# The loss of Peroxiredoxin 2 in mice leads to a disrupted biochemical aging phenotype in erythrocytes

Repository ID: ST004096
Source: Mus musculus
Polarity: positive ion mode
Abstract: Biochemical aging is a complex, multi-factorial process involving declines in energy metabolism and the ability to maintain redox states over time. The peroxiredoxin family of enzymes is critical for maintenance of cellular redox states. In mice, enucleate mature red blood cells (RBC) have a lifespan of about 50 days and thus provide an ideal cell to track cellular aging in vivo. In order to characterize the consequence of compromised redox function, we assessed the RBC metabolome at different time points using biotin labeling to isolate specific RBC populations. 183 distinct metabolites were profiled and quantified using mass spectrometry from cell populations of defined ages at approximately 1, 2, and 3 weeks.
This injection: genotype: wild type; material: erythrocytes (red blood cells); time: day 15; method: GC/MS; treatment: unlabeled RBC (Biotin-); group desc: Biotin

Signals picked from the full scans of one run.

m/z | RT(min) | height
117.1 | 4.55 | 7.2e4
133.1 | 4.56 | 9.2e4
205.8 | 4.56 | 7.0e4
77.9 | 4.57 | 6.2e4
68.3 | 4.58 | 8.2e4
267.1 | 4.58 | 6.7e4
206.4 | 4.58 | 1.2e5
96.2 | 4.58 | 7.8e4
78.1 | 4.58 | 7.5e4
146.3 | 4.61 | 1.6e5
119.9 | 4.61 | 1.4e5
217.1 | 4.61 | 2.6e5
66.0 | 4.62 | 1.9e5
145.7 | 4.62 | 7.6e4
86.1 | 4.63 | 1.2e5
126.0 | 4.63 | 8.4e4
191.8 | 4.64 | 1.1e5
70.1 | 4.65 | 2.1e5
100.0 | 4.65 | 9.9e4
164.1 | 4.65 | 7.8e4
190.2 | 4.65 | 7.5e4
189.7 | 4.65 | 6.3e4
163.1 | 4.66 | 2.8e5
133.1 | 4.66 | 1.3e5
278.3 | 4.66 | 1.0e5
282.2 | 4.66 | 7.4e4
151.1 | 4.66 | 6.4e4
278.1 | 4.66 | 8.9e4
132.6 | 4.66 | 7.0e4
167.0 | 4.66 | 6.2e4
203.2 | 4.70 | 3.0e5
101.1 | 4.70 | 2.0e5
145.1 | 4.70 | 1.6e5
129.1 | 4.70 | 9.5e4
115.1 | 4.70 | 7.6e4
60.1 | 4.70 | 6.8e4
187.4 | 4.70 | 6.3e4
142.3 | 4.70 | 2.9e5
116.1 | 4.70 | 1.9e5
206.3 | 4.70 | 1.0e5
88.1 | 4.70 | 6.9e4
142.1 | 4.71 | 1.6e5
103.1 | 4.71 | 8.2e4
205.0 | 4.71 | 6.5e4
168.9 | 4.74 | 2.8e5
151.0 | 4.74 | 8.4e4
168.6 | 4.74 | 2.8e5
206.4 | 4.74 | 1.6e5
140.9 | 4.74 | 8.3e4
194.0 | 4.75 | 3.1e5
148.1 | 4.75 | 2.9e5
106.1 | 4.75 | 2.9e5
210.2 | 4.75 | 2.7e5
125.1 | 4.75 | 2.6e5
80.1 | 4.75 | 2.5e5
91.1 | 4.75 | 2.4e5
208.1 | 4.75 | 2.3e5
109.0 | 4.75 | 2.0e5
108.1 | 4.75 | 1.9e5
165.1 | 4.75 | 1.9e5
168.1 | 4.75 | 1.7e5
124.1 | 4.75 | 1.6e5
268.0 | 4.75 | 1.6e5
184.1 | 4.75 | 1.6e5
181.2 | 4.75 | 1.6e5
141.5 | 4.75 | 1.4e5
253.3 | 4.75 | 1.3e5
91.9 | 4.75 | 1.3e5
222.1 | 4.75 | 1.2e5
153.2 | 4.75 | 1.2e5
183.1 | 4.75 | 1.1e5
182.2 | 4.75 | 1.1e5
209.1 | 4.75 | 1.0e5
186.2 | 4.75 | 1.0e5
159.2 | 4.75 | 9.7e4
251.0 | 4.75 | 9.6e4
93.1 | 4.75 | 9.6e4
173.2 | 4.75 | 8.8e4
189.1 | 4.75 | 8.4e4
140.0 | 4.75 | 7.3e4
187.1 | 4.75 | 6.4e4
51.2 | 4.75 | 3.3e5
105.1 | 4.75 | 3.2e5
67.1 | 4.75 | 3.0e5
134.1 | 4.75 | 3.0e5
101.1 | 4.75 | 2.8e5
103.1 | 4.75 | 2.7e5
89.1 | 4.75 | 2.6e5
52.1 | 4.75 | 2.6e5
110.1 | 4.75 | 2.5e5
66.1 | 4.75 | 2.4e5
98.0 | 4.75 | 2.4e5
193.0 | 4.75 | 2.1e5
102.1 | 4.75 | 2.1e5
180.1 | 4.75 | 2.0e5
133.2 | 4.75 | 1.9e5
268.3 | 4.75 | 1.8e5
65.1 | 4.75 | 1.6e5
267.2 | 4.75 | 1.5e5
160.1 | 4.75 | 1.5e5
191.2 | 4.75 | 1.3e5
95.2 | 4.75 | 1.2e5
174.1 | 4.75 | 9.1e4
140.4 | 4.75 | 7.5e4
94.1 | 4.75 | 1.2e5
145.9 | 4.77 | 2.1e5
218.2 | 4.77 | 2.0e5
129.5 | 4.77 | 6.4e4
132.8 | 4.77 | 8.8e4
163.2 | 4.78 | 9.1e4
68.2 | 4.78 | 2.4e5
282.3 | 4.82 | 7.8e4
187.8 | 4.85 | 6.6e4
267.0 | 4.85 | 1.5e5
80.4 | 4.86 | 9.9e4
60.1 | 4.86 | 6.6e4
61.0 | 4.86 | 2.9e5
54.1 | 4.86 | 2.8e5
89.1 | 4.86 | 2.7e5
91.1 | 4.86 | 2.4e5
57.1 | 4.86 | 1.8e5
66.3 | 4.86 | 1.6e5
70.9 | 4.86 | 9.0e4
70.0 | 4.87 | 2.4e5
76.1 | 4.87 | 2.2e5
56.1 | 4.87 | 2.0e5
107.0 | 4.87 | 1.7e5
90.7 | 4.87 | 1.0e5
53.1 | 4.87 | 1.0e5
79.0 | 4.87 | 9.3e4
84.1 | 4.87 | 8.4e4
117.0 | 4.87 | 8.2e4
78.1 | 4.87 | 8.4e4
103.1 | 4.89 | 9.5e4
189.2 | 4.89 | 9.2e4
203.2 | 4.89 | 2.0e5
71.1 | 4.89 | 1.1e5
65.9 | 4.89 | 8.1e4
194.4 | 4.90 | 2.7e5
101.1 | 4.90 | 2.2e5
141.4 | 4.90 | 1.4e5
68.3 | 4.90 | 1.3e5
116.0 | 4.90 | 1.1e5
87.1 | 4.90 | 7.4e4
190.2 | 4.90 | 7.0e4
95.7 | 4.90 | 6.9e4
202.3 | 4.90 | 6.7e4
119.1 | 4.90 | 6.6e4
61.1 | 4.90 | 6.5e4
60.1 | 4.90 | 6.4e4
69.1 | 4.90 | 3.3e5
149.2 | 4.90 | 9.7e4
139.9 | 4.90 | 8.6e4
85.1 | 4.90 | 8.4e4
140.6 | 4.90 | 8.3e4
145.5 | 4.90 | 7.5e4
166.1 | 4.90 | 1.7e5
141.2 | 4.90 | 1.4e5
282.2 | 4.90 | 7.8e4
53.9 | 4.90 | 7.6e4
210.3 | 4.90 | 6.7e4
193.4 | 4.91 | 1.1e5
192.8 | 4.92 | 7.9e4
206.2 | 4.92 | 1.0e5
204.2 | 4.92 | 3.1e5
176.1 | 4.92 | 2.8e5
66.1 | 4.92 | 2.2e5
133.2 | 4.92 | 1.4e5
58.1 | 4.92 | 1.4e5
131.1 | 4.92 | 1.4e5
71.0 | 4.92 | 1.0e5
205.2 | 4.92 | 8.0e4
60.1 | 4.92 | 7.4e4
130.2 | 4.92 | 6.7e4
79.1 | 4.92 | 6.7e4
283.3 | 4.92 | 6.2e4
146.1 | 4.93 | 2.7e5
59.1 | 4.93 | 2.6e5
66.9 | 4.93 | 8.9e4
115.1 | 4.93 | 6.5e4
100.1 | 4.94 | 1.8e5
280.7 | 4.95 | 7.0e4
55.1 | 4.95 | 6.7e4
146.4 | 4.96 | 1.3e5
191.8 | 4.97 | 1.5e5
133.0 | 4.97 | 9.1e4
71.2 | 5.00 | 7.8e4
77.9 | 5.00 | 6.8e4
96.1 | 5.01 | 9.2e4
190.8 | 5.01 | 6.8e4
203.3 | 5.02 | 8.4e4
174.1 | 5.02 | 2.7e5
74.1 | 5.02 | 2.5e5
131.2 | 5.02 | 1.3e5
143.4 | 5.02 | 7.5e4
175.3 | 5.02 | 6.9e4
116.2 | 5.02 | 6.1e4
209.2 | 5.02 | 8.9e4
56.1 | 5.02 | 8.7e4
129.4 | 5.02 | 7.4e4
